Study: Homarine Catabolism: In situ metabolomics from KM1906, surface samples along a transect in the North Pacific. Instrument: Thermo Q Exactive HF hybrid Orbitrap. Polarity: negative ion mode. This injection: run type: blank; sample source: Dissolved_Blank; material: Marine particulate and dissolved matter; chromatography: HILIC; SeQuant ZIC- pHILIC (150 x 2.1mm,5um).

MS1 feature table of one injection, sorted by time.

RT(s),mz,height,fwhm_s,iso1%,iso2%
6,109.076,2.9e5,3,-,-
6,82.029,2.2e5,4,-,-
6,136.051,2.0e5,4,-,-
6,96.969,1.9e5,3,-,-
6,95.024,1.2e5,5,-,-
6,88.987,1.2e5,7,-,-
7,162.960,3.3e5,4,-,-
7,228.932,3.1e5,4,-,-
7,188.939,2.4e5,4,-,-
7,131.035,2.2e5,4,-,-
7,92.024,2.2e5,4,-,-
7,148.051,2.1e5,4,-,-
7,134.035,2.0e5,4,-,-
7,120.056,2.0e5,4,-,-
7,118.040,2.0e5,6,-,-
7,105.045,1.9e5,4,-,-
7,122.967,1.9e5,4,-,-
7,117.018,1.8e5,10,-,-
7,163.062,1.7e5,5,-,-
7,166.957,1.5e5,4,-,-
7,123.056,1.4e5,4,-,-
7,65.013,1.4e5,4,-,-
7,294.904,1.2e5,4,-,-
7,115.003,1.0e5,5,-,-
7,144.975,9.8e4,4,-,-
7,111.055,8.8e4,4,-,-
7,125.035,8.4e4,6,-,-
7,124.051,7.6e4,7,-,-
7,138.067,6.7e4,4,-,-
7,99.019,6.2e4,8,-,-
8,82.960,9.7e4,5,-,-
8,207.945,9.0e4,9,-,-
8,118.917,8.7e4,12,-,-
8,143.071,8.1e4,7,-,-
9,165.019,8.0e4,11,-,-
10,61.115,1.2e5,11,-,-
10,281.249,7.6e4,11,-,-
10,206.163,6.5e4,11,-,-
10,165.040,4.6e4,12,-,-
10,141.055,4.1e4,9,-,-
13,62.012,7.0e4,9,-,-
16,61.970,8.5e4,7,-,-
17,135.035,1.6e5,8,-,-
17,215.083,1.3e5,10,-,-
18,212.016,2.6e5,16,-,-
18,249.977,2.2e5,62,-,-
18,146.097,1.3e5,17,-,-
18,117.928,1.2e5,47,-,-
18,227.202,8.7e4,24,-,-
18,96.984,8.0e4,15,-,-
19,199.170,2.0e5,16,-,-
19,227.160,1.7e5,13,-,-
19,65.013,1.1e5,11,-,-
19,100.039,9.0e4,6,-,-
19,216.076,8.3e4,8,-,-
20,82.029,1.3e5,8,-,-
20,91.980,1.0e5,18,-,-
20,65.997,1.0e5,8,-,-
20,124.051,6.2e4,6,-,-
21,112.998,1.2e5,12,-,-
21,239.140,1.1e5,14,-,-
21,61.027,8.5e4,10,-,-
22,211.278,3.0e5,19,-,-
22,61.115,2.0e5,12,-,-
23,91.029,3.3e5,6,-,-
23,82.040,1.7e5,10,-,-
23,111.055,1.7e5,8,-,-
23,111.019,1.0e5,16,-,-
23,284.268,8.9e4,15,-,-
23,281.249,8.7e4,7,-,-
24,212.019,2.6e5,26,-,-
24,117.091,2.5e5,43,-,-
24,61.036,1.0e5,17,-,-
25,258.922,9.3e4,15,-,-
26,124.031,5.5e4,14,-,-
27,239.140,1.1e5,50,-,-
28,118.917,8.0e4,22,-,-
29,212.241,3.4e5,7,-,-
29,227.152,1.3e5,14,-,-
29,156.996,8.9e4,16,-,-
29,82.960,7.2e4,7,-,-
30,132.056,2.5e5,4,-,-
30,212.131,2.0e5,7,-,-
30,61.115,1.9e5,21,-,-
30,137.940,1.5e5,32,-,-
31,100.039,6.7e4,14,-,-
32,313.931,7.2e4,6,-,-
33,64.000,1.7e5,48,-,-
34,144.975,7.5e4,16,-,-
35,170.027,6.3e4,12,-,-
36,167.057,1.1e5,19,-,-
37,284.268,9.2e4,24,-,-
37,206.163,8.2e4,13,-,-
38,211.787,6.8e4,13,-,-
39,206.047,7.0e4,11,-,-
39,87.008,6.3e4,35,-,-
40,336.899,7.7e4,31,-,-
40,61.037,7.2e4,7,-,-
41,109.941,1.1e5,37,-,-
41,174.954,6.5e4,5,-,-
